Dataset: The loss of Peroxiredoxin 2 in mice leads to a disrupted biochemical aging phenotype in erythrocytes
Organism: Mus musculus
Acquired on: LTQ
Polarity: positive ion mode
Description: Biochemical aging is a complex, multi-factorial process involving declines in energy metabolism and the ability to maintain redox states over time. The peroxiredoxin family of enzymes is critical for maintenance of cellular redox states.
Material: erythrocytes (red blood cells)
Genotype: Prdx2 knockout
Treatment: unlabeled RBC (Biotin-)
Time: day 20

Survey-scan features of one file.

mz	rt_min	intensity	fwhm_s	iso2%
146.2	0.53	6.7e5	6	-
150.9	0.53	2.3e5	4	-
105.0	0.54	1.2e5	4	-
147.1	0.57	6.8e5	2	-
133.1	0.57	1.3e5	4	-
730.5	0.63	1.0e5	3	-
428.7	0.63	9.9e4	4	-
123.0	0.63	1.4e6	4	-
190.9	0.63	8.4e5	3	17
290.8	0.63	4.6e5	3	-
342.7	0.63	3.8e5	4	-
442.6	0.63	2.6e5	4	-
426.7	0.63	2.6e5	4	-
526.5	0.63	2.3e5	3	-
578.5	0.63	2.1e5	3	-
662.4	0.63	1.6e5	3	-
170.9	0.63	1.6e5	4	-
410.7	0.63	1.5e5	4	-
678.4	0.63	1.5e5	3	-
746.4	0.63	1.2e5	3	-
610.4	0.63	1.1e5	3	-
596.5	0.63	1.0e5	2	-
458.6	0.63	1.0e5	3	-
189.2	0.64	2.1e6	3	-
168.8	0.64	9.8e5	3	-
107.0	0.64	8.1e5	4	8
206.9	0.64	7.9e5	3	27
274.8	0.64	5.5e5	4	22
358.7	0.64	4.8e5	4	29
510.6	0.64	3.5e5	3	-
258.8	0.64	3.0e5	4	-
227.1	0.64	2.5e5	3	-
152.9	0.64	2.5e5	4	-
594.5	0.64	2.4e5	3	-
494.6	0.64	2.3e5	4	-
125.0	0.64	2.1e5	3	-
374.6	0.64	2.0e5	3	-
326.8	0.64	1.6e5	4	-
292.8	0.64	1.5e5	3	-
512.6	0.64	1.4e5	3	18
646.5	0.64	1.3e5	5	-
562.5	0.64	1.1e5	4	-
242.9	0.64	9.5e4	5	-
236.1	0.65	1.6e5	1	-
104.1	0.65	6.1e6	1	-
175.1	0.65	1.3e6	1	3
198.1	0.65	1.5e5	1	-
156.1	0.65	9.7e4	1	-
134.1	0.66	9.2e5	1	4
133.1	0.66	1.8e5	2	-
185.1	0.66	1.5e5	1	-
164.0	0.66	1.5e5	1	-
147.1	0.67	1.8e6	1	-
126.1	0.67	1.3e5	1	-
226.1	0.67	4.6e5	2	-
210.1	0.67	1.8e5	2	-
184.1	0.67	1.4e5	2	-
285.0	0.68	1.7e5	3	-
120.2	0.68	1.6e5	2	-
258.1	0.68	1.1e5	2	-
162.1	0.68	2.0e6	2	-
285.9	0.68	8.8e5	3	5
148.1	0.68	4.8e5	2	-
202.0	0.68	3.8e5	3	-
187.9	0.68	1.5e5	3	-
472.7	0.68	1.1e5	3	6
170.0	0.69	1.1e6	2	-
357.0	0.69	6.4e5	2	6
374.8	0.69	3.5e5	2	7
152.1	0.69	3.4e5	2	-
356.1	0.69	2.7e5	3	-
339.1	0.69	2.6e5	2	8
373.8	0.69	1.4e5	2	-
219.9	0.69	1.3e5	3	-
201.3	0.69	1.3e5	3	-
151.1	0.69	1.2e5	4	-
187.2	0.69	9.7e4	3	-
118.1	0.70	2.2e6	2	-
176.1	0.70	1.6e5	2	-
205.1	0.71	5.0e5	4	-
146.1	0.72	7.0e5	2	-
132.1	0.73	5.6e5	2	-
116.1	0.76	8.3e5	2	-
162.1	0.76	1.1e5	2	-
230.1	0.79	1.2e6	3	6
457.1	0.79	2.8e5	3	-
459.1	0.79	1.1e5	3	12
160.1	0.90	1.7e6	2	-
118.1	0.98	3.5e5	2	-
162.1	0.99	9.8e4	2	-
204.1	1.06	9.7e6	2	1
170.0	1.09	1.1e7	2	1
338.8	1.09	2.3e5	2	-
348.1	1.10	1.3e6	2	3
153.1	1.13	3.4e7	2	4
304.7	1.13	7.6e5	2	13
338.0	1.13	4.8e5	2	8
304.1	1.13	1.9e5	2	-
151.2	1.14	1.9e5	2	-
150.1	1.14	6.7e5	2	-
308.1	1.16	2.3e7	1	5
614.8	1.16	1.7e6	1	12
921.7	1.16	6.9e5	1	22
114.1	1.16	2.7e5	2	-
123.1	1.17	4.2e6	1	-
137.1	1.18	5.9e5	2	-
664.0	1.24	9.9e5	2	7
262.1	1.25	2.4e5	2	3
248.2	1.25	1.7e5	2	5
202.1	1.27	1.4e5	2	-
124.1	1.30	1.3e6	3	-
107.1	1.31	7.6e5	2	-
138.9	1.31	4.5e5	2	3
130.1	1.32	3.0e5	2	6
147.0	1.32	1.9e5	2	-
248.2	1.32	9.7e4	1	-
186.1	1.34	1.1e7	2	1
920.8	1.34	2.8e5	2	-
307.2	1.35	2.3e7	2	1
613.2	1.35	7.9e6	2	13
185.2	1.35	5.4e5	2	-
919.0	1.35	4.2e5	2	-
182.1	1.36	2.4e5	2	-
359.4	1.36	1.2e5	2	9
218.2	1.42	1.2e6	2	2
322.1	1.43	1.5e5	2	-
132.1	1.46	5.7e5	2	2
138.2	1.50	1.2e5	2	-
135.1	1.50	4.2e7	2	1
268.9	1.50	1.1e6	2	2
528.8	1.50	1.9e5	3	-
268.3	1.51	3.9e5	2	-
132.2	1.52	9.3e5	2	-
126.1	1.55	1.2e5	2	-
169.1	1.61	1.2e5	3	-
323.2	1.64	1.1e5	2	-
168.1	1.67	1.4e5	6	-
232.2	1.84	1.3e5	2	-
174.1	1.86	2.4e7	2	1
347.0	1.86	5.6e5	2	4
172.3	1.86	1.3e5	2	-
568.0	1.86	1.0e5	2	10
346.1	1.86	9.5e4	2	-
247.1	1.87	1.5e5	2	-
166.1	1.88	6.3e5	2	-
100.1	1.90	1.3e5	2	-
436.1	1.95	2.0e5	2	8
212.0	1.98	1.3e5	8	-
226.0	1.98	1.2e5	2	-
195.1	1.98	1.0e5	30	-
195.9	2.02	1.4e5	42	-
220.1	2.04	1.5e5	2	-
129.0	2.18	1.2e5	3	-
418.3	2.22	2.1e5	2	-
210.1	2.22	2.1e7	2	2
419.0	2.22	1.1e6	2	5
298.1	2.24	1.4e5	2	-
205.1	2.25	1.6e5	2	-
270.0	2.27	1.1e5	2	11
130.2	2.30	1.1e6	7	-
240.0	2.31	1.2e5	4	-
445.1	2.40	1.3e5	2	8
445.1	2.45	1.2e5	2	7
468.0	2.46	1.3e5	2	12
114.1	2.49	4.2e5	2	-
314.1	2.50	1.5e5	2	7
197.0	2.57	3.4e5	2	-
198.1	2.57	1.2e5	2	-
170.1	2.60	1.1e6	2	-
186.9	2.60	6.0e5	2	-
191.1	2.60	3.4e5	2	-
359.0	2.60	1.8e5	1	-
192.1	2.60	1.1e5	2	-
261.2	2.60	1.1e5	2	-
169.1	2.60	4.0e6	2	-
186.0	2.60	2.0e6	2	-
168.2	2.60	8.0e5	2	-
336.9	2.60	1.2e5	2	-
185.1	2.62	1.1e7	2	-
368.8	2.62	2.4e6	2	4
201.9	2.62	2.3e6	2	-
457.1	2.62	1.4e6	3	15
207.1	2.62	5.0e5	2	-
385.4	2.62	3.3e5	2	-
605.9	2.62	1.1e5	2	-
384.6	2.62	9.8e4	3	-
367.8	2.63	4.1e5	2	-
390.9	2.63	3.6e5	2	9
358.1	2.69	1.3e5	2	3
200.1	2.74	5.3e7	2	-
202.1	2.74	1.6e7	2	1
398.7	2.74	9.6e5	2	-
400.7	2.74	6.1e5	2	23
593.7	2.74	3.1e5	2	-
595.0	2.74	1.0e5	2	25
244.0	2.95	1.1e7	2	-
246.0	2.95	1.0e7	2	1
488.6	2.95	2.8e5	2	-
486.6	2.95	1.3e5	2	-
490.7	2.95	9.8e4	2	2
